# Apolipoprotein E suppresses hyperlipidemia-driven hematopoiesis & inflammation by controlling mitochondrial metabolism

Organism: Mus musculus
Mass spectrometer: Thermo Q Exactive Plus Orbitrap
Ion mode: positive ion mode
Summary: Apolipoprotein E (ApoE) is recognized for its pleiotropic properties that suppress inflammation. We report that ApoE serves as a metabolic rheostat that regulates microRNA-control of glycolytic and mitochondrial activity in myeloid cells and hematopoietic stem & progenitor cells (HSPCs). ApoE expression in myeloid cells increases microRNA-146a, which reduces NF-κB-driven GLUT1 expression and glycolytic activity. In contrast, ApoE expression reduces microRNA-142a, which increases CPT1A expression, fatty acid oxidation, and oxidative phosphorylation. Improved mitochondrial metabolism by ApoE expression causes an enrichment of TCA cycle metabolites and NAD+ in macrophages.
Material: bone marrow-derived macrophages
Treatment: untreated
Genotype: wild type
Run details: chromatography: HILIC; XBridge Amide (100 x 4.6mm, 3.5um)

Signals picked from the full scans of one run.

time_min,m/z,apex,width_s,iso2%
12.91,331.0447,3.1e5,10,-
12.91,62.9820,2.3e5,22,-
12.91,346.0407,2.2e5,10,-
12.91,153.0634,1.8e5,269,-
12.91,226.9878,1.8e5,17,-
12.91,106.9716,1.6e5,29,-
12.91,82.9449,1.6e5,27,-
12.91,313.0640,1.6e5,9,-
12.91,183.9745,1.6e5,24,-
12.91,158.9221,1.5e5,27,-
12.91,315.0672,1.5e5,10,-
12.91,121.9744,1.3e5,34,-
12.91,162.9509,1.2e5,20,-
12.91,391.0657,1.0e5,9,-
12.91,353.0264,9.7e4,9,-
12.91,173.0784,9.2e4,113,-
12.91,366.9752,8.0e4,17,-
12.91,122.9455,6.2e4,121,-
12.91,84.0573,6.0e4,15,-
12.91,335.0462,5.6e4,9,-
12.91,121.9697,5.2e4,108,-
12.91,304.0079,5.1e4,80,-
12.91,160.9015,4.8e4,14,-
12.94,128.9535,9.2e5,17,-
12.94,142.9481,5.1e5,24,-
12.94,144.9275,3.2e5,17,-
12.94,206.9875,1.0e5,10,-
12.94,180.9039,8.8e4,17,-
12.94,244.9540,7.9e4,14,-
12.94,368.0225,7.9e4,10,-
12.94,329.0066,6.0e4,24,-
12.94,425.1390,5.6e4,9,-
12.94,300.9461,5.6e4,56,-
12.94,147.9980,4.8e4,19,-
12.94,469.3285,4.8e4,54,-
12.94,288.9919,4.7e4,10,-
12.97,241.0312,6.4e5,19,11
12.97,263.0132,7.2e4,14,-
12.97,219.1339,6.0e4,14,-
13.00,104.9961,8.4e4,34,-
13.03,238.0380,1.2e5,12,-
13.05,305.9488,1.1e5,26,-
13.08,201.9642,1.2e6,26,-
13.08,207.9722,6.6e5,26,-
13.08,223.9461,2.7e5,31,-
13.08,283.9671,1.9e5,24,-
13.08,267.9935,1.6e5,19,-
13.08,281.0209,1.5e5,20,-
13.08,243.9490,1.3e5,34,-
13.08,142.0190,1.2e5,29,-
13.08,142.0069,1.2e5,12,-
13.08,166.0127,9.9e4,20,-
13.08,124.9376,9.6e4,19,-
13.08,375.0438,8.4e4,19,-
13.08,297.0610,8.1e4,15,-
13.08,217.9381,8.1e4,29,-
13.08,289.9752,7.7e4,24,-
13.08,511.9919,7.5e4,15,-
13.08,319.0429,7.1e4,14,-
13.08,749.2797,6.8e4,19,-
13.08,142.0434,6.0e4,12,-
13.08,303.0028,5.6e4,20,-
13.08,771.2610,5.1e4,14,-
13.08,245.9461,5.1e4,31,-
13.08,498.2198,5.0e4,7,-
13.08,165.9642,5.0e4,15,-
13.08,142.0391,4.9e4,17,-
13.11,143.0298,1.4e6,19,-
13.11,179.9823,1.3e6,20,-
13.11,327.0091,9.3e5,15,-
13.11,424.0644,6.9e5,12,-
13.11,446.0464,4.6e5,12,-
13.11,348.9909,3.7e5,19,-
13.11,468.0283,2.5e5,14,-
13.11,161.9928,2.1e5,22,-
13.11,342.9831,2.1e5,15,-
13.11,227.0168,2.0e5,15,-
13.11,364.0651,1.7e5,12,-
13.11,353.0620,1.4e5,15,-
13.11,490.0102,1.3e5,14,-
13.11,364.9649,1.3e5,20,-
13.11,565.0832,1.2e5,8,-
13.11,145.0970,1.2e5,37,-
13.11,203.9623,7.8e4,27,-
13.11,609.0474,7.5e4,14,-
13.11,84.0573,6.4e4,14,-
13.11,261.9768,6.3e4,22,-
13.11,159.1684,6.2e4,147,-
13.11,287.0252,5.7e4,19,-
13.11,370.9727,5.4e4,17,-
13.14,142.0219,4.3e5,14,-
13.14,142.0323,4.1e5,20,-
13.14,321.0011,2.0e5,14,-
13.14,631.1484,1.9e5,8,-
13.14,142.0339,1.9e5,17,-
13.14,265.0435,1.4e5,24,-
13.14,587.0652,1.1e5,10,-
13.14,181.9804,9.2e4,20,-
13.14,164.0024,9.2e4,7,-
13.14,142.0169,8.5e4,20,-
